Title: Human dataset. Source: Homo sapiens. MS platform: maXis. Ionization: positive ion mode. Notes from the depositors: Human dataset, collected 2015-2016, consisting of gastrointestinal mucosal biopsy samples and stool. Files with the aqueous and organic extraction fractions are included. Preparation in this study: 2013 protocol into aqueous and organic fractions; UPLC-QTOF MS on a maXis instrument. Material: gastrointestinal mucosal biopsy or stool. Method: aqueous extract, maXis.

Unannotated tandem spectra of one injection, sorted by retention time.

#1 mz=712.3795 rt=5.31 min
129.0994 51
143.1191 39
171.1090 40
183.0747 35
216.1316 22
240.0986 100
240.1300 27
244.1303 40
258.1061 61
259.1105 25
357.1758 47
359.1588 31
428.2115 32
533.3183 42

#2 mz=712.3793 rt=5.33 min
129.1017 40
136.0747 41
143.1172 25
171.1106 38
183.0742 44
187.1066 25
226.1556 25
240.0982 64
244.1262 31
251.1046 29
258.1063 100
329.1870 34
357.1791 46
428.2129 56

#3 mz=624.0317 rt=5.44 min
477.9881 6
540.0051 15
558.0162 5
622.0291 100

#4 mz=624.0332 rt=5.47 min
477.9890 4
540.0048 13
622.0291 100

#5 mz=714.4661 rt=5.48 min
104.0503 17
110.0697 17
120.0799 20
129.1006 100
149.0735 17
159.0908 16
173.1292 16
181.0973 15
185.0945 16
215.1381 31
260.1078 22
282.1114 21
373.1671 17
622.0215 18

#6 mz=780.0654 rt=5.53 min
129.1010 100
136.0738 87
159.0901 68
187.1441 50
201.1212 40
215.1363 39
244.0890 52
251.1508 32
260.1089 58
261.1542 35
310.1402 41
373.1831 31
401.1719 33
566.3206 32

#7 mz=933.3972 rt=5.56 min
129.1014 95
130.0538 38
173.1277 100
186.1254 43
201.1256 46
299.1701 41
358.1722 70
413.1745 42
471.2502 51
513.3101 41
593.3130 59
593.8143 81
594.3114 38
691.3783 51

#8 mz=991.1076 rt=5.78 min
129.1026 59
141.1027 29
143.1178 31
173.1271 33
187.0880 41
299.2088 30
358.1708 31
513.2951 41
554.2911 29
570.3225 30
593.3151 100
593.8163 50
622.0216 39
937.4406 29

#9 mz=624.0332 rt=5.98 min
477.9864 6
540.0048 14
558.0158 4
622.0293 100

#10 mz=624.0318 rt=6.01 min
477.9898 4
540.0057 13
622.0287 100

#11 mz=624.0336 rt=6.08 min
477.9880 5
540.0054 13
558.0161 6
622.0289 100

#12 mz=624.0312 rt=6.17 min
477.9870 5
540.0046 10
622.0288 100

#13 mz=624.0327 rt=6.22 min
477.9888 6
540.0041 12
558.0137 5
622.0287 100

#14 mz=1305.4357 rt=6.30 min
130.0639 12
132.0811 12
136.0746 13
159.0902 100
160.0956 21
244.0937 15
250.1174 25
262.1028 12
278.1128 33
302.1141 14
392.1524 20
505.2373 12
718.3394 14
738.3037 12

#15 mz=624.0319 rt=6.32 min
477.9882 6
540.0052 14
558.0161 4
622.0291 100

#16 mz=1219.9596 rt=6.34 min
132.0815 29
136.0771 47
159.0924 100
184.0693 34
186.0857 25
201.1219 21
214.1144 22
244.0925 47
262.1021 25
278.1116 40
392.1579 29
467.2012 20
669.6227 21
718.3495 24

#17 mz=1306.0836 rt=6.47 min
130.0623 29
132.0789 35
136.0748 30
159.0912 100
184.0713 24
244.0948 24
250.1179 35
274.1160 20
278.1137 33
285.0852 21
300.1693 20
301.1335 20
392.1527 27
965.4251 19

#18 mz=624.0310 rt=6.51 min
477.9883 5
540.0051 15
558.0141 5
622.0286 100

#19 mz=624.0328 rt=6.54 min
477.9875 5
540.0052 11
622.0286 100

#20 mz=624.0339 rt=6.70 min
393.9715 4
477.9883 5
540.0050 12
558.0159 5
622.0289 100

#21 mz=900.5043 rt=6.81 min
110.0710 45
120.0833 36
129.1017 100
130.0667 45
136.0732 33
157.0942 34
159.0914 69
187.1321 31
213.0864 43
286.1370 35
419.1986 31
812.4308 37
812.7733 41
813.0869 42

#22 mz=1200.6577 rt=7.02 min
120.0799 21
218.1524 22
227.0980 26
229.0776 25
229.1220 19
244.0921 100
245.0915 24
246.1080 19
312.1533 19
331.1353 23
357.1404 25
470.2148 20
559.2523 21
1165.7920 20

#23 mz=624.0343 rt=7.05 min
477.9895 5
540.0054 14
558.0146 5
622.0278 100

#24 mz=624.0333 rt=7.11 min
475.9914 4
477.9876 5
540.0044 13
558.0162 5
622.0287 100

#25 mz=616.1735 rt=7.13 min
240.1291 2
280.7404 1
392.7986 1
499.1503 2
531.8099 2
555.1660 3
557.1616 34
557.2411 2
558.1652 14
558.2744 2
559.1635 2
601.1478 2
614.1802 6
616.1752 100

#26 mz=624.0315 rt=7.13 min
477.9901 5
540.0052 13
622.0290 100

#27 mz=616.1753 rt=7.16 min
498.1483 4
499.1425 2
555.1622 3
557.1601 46
558.1652 18
559.1668 3
614.1798 9
616.1752 100

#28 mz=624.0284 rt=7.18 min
477.9886 5
540.0051 15
558.0159 5
622.0284 100

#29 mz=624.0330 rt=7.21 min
477.9883 5
540.0059 14
558.0160 4
622.0290 100

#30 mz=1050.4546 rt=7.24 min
102.0523 29
120.0785 55
124.0783 31
129.1016 54
133.0618 29
214.1567 30
227.1050 29
228.1285 34
244.0900 100
312.1462 33
343.1599 32
357.1716 55
387.1850 34
401.1613 33
